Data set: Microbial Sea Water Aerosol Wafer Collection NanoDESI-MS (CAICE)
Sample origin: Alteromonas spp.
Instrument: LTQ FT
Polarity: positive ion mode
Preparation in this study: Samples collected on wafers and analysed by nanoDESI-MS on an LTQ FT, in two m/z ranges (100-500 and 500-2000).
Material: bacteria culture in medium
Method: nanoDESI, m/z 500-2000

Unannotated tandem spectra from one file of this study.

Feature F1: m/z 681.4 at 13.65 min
# m/z,int
663.3,100
546.8,3
621.5,2

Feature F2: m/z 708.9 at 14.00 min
# m/z,int
663.3,100
664.4,26
691.4,15
607.3,11
649.5,7
689.5,6
619.5,4
587.5,3
572.3,2
677.5,2
647.4,2

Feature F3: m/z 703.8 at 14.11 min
# m/z,int
685.6,100
645.6,50
684.5,33
643.5,30
686.5,21
644.6,18
568.9,15
615.5,15
685.0,11
657.6,10
671.4,5
646.6,5

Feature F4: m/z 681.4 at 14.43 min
# m/z,int
663.3,100
662.4,3
621.3,3
622.5,2

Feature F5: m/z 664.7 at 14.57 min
# m/z,int
607.3,100
608.3,40
551.3,19
552.3,12
647.4,2
609.4,2
605.5,1
645.5,1
575.5,1
603.5,1
646.5,1
385.2,1

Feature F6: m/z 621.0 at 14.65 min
# m/z,int
603.4,100
561.5,62
563.5,54
601.5,39
559.4,38
531.4,20
545.4,17
575.4,17
487.5,13
604.4,8
451.3,7
407.2,6
499.4,6
560.4,3

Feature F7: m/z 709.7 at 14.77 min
# m/z,int
663.3,100
664.4,40
691.4,18
607.4,8
665.4,5
677.5,3
692.5,3
608.4,2

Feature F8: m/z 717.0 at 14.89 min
# m/z,int
657.5,100
697.7,80
699.5,60
655.7,50
659.6,34
627.5,24
669.6,19
698.5,17
671.7,17
653.6,6

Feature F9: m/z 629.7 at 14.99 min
# m/z,int
611.5,100
571.5,64
612.4,25
569.4,14
583.5,10
572.7,10
610.4,9
585.6,9
570.5,5
586.4,5

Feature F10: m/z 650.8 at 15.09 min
# m/z,int
481.4,100
631.6,33
591.5,21
593.4,21
633.5,18
619.4,13
482.3,13
371.2,9
581.5,8
632.5,6
594.4,6
589.4,6
433.7,3
517.4,3

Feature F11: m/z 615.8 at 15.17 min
# m/z,int
597.5,100
557.5,81
598.4,45
570.6,23
555.4,18
331.3,13
571.5,13
480.7,13
569.6,13
596.6,12
527.5,12
583.4,11
556.5,8
558.7,7

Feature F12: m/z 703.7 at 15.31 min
# m/z,int
685.5,100
645.5,63
686.3,52
684.7,51
643.6,45
671.4,27
644.7,24
672.6,24
447.4,7
658.5,6
668.7,6

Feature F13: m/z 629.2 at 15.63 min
# m/z,int
611.4,100
571.5,74
569.5,39
583.6,37
570.5,28
610.3,22
585.5,17
612.5,16
567.5,5
584.5,5

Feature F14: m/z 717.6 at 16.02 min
# m/z,int
699.6,100
658.6,35
698.6,28
659.5,23
649.3,22
657.5,21
673.6,17
672.5,16
670.5,10
635.3,9
660.6,6
687.5,5

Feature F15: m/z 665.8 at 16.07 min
# m/z,int
608.2,100
609.3,30
607.3,14
552.3,14
553.3,9
647.3,8
551.2,4
648.4,4

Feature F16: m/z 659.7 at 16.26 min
# m/z,int
641.5,100
601.5,79
642.5,37
599.6,32
640.5,28
600.6,25
614.5,20
524.7,17
613.5,15
602.7,10
597.6,4
571.5,4

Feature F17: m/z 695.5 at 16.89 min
# m/z,int
663.4,100
677.4,51
526.4,32
525.4,26
664.5,23
676.4,19
637.6,16
311.3,11
634.2,11
651.6,11
661.9,10
650.5,5
636.4,5

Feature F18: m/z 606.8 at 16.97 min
# m/z,int
437.3,100
587.5,43
547.5,36
545.5,35
589.4,31
438.3,19
329.2,14
588.5,13
549.4,13
561.4,11
546.5,5
548.5,3

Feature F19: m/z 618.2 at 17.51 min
# m/z,int
483.3,100
599.5,72
559.5,60
557.5,47
600.5,47
499.4,33
380.2,31
276.0,29
232.0,23
531.4,19
529.4,17
385.2,16
358.2,16
254.0,16

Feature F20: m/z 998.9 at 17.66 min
# m/z,int
685.5,100
686.5,40
335.2,36
953.6,6
980.0,3
336.2,3
939.9,3
745.3,3

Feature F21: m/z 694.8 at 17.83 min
# m/z,int
525.4,100
663.4,60
675.5,25
526.5,18
635.5,17
677.5,12
633.5,7
649.5,6
661.5,3

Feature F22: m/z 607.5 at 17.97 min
# m/z,int
551.3,100
589.4,28
329.2,26
588.5,20
549.3,17
547.4,16
495.3,16
301.2,16
385.3,15
438.3,14
539.4,13
590.4,11
548.3,10
437.3,8

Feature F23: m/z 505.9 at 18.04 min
# m/z,int
447.4,100
487.4,76
381.3,46
445.4,30
488.4,27
448.4,23
446.4,17
429.4,17
486.5,14
417.3,13
421.3,12
389.3,11
461.3,11
405.4,7

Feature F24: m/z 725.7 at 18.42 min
# m/z,int
707.6,100

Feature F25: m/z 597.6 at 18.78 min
# m/z,int
435.2,100
579.3,29
436.3,23
461.6,20
509.3,16
580.4,13
453.2,12
409.3,11
510.4,9
551.5,4
578.4,4
402.6,4
380.6,4
565.3,3

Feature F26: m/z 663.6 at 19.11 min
# m/z,int
607.2,100
551.2,30
527.4,6
495.3,2
645.5,2
385.2,2
644.5,2
254.1,2
358.2,2
608.3,2
276.1,1
402.1,1
380.2,1
631.4,1

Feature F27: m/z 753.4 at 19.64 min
# m/z,int
735.5,100
709.5,17

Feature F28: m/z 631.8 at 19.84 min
# m/z,int
613.5,100
573.5,97
571.5,58
614.5,52
587.5,45
572.6,40
612.6,23
543.4,22
574.6,12
586.3,10
368.5,6
417.4,6
545.5,5
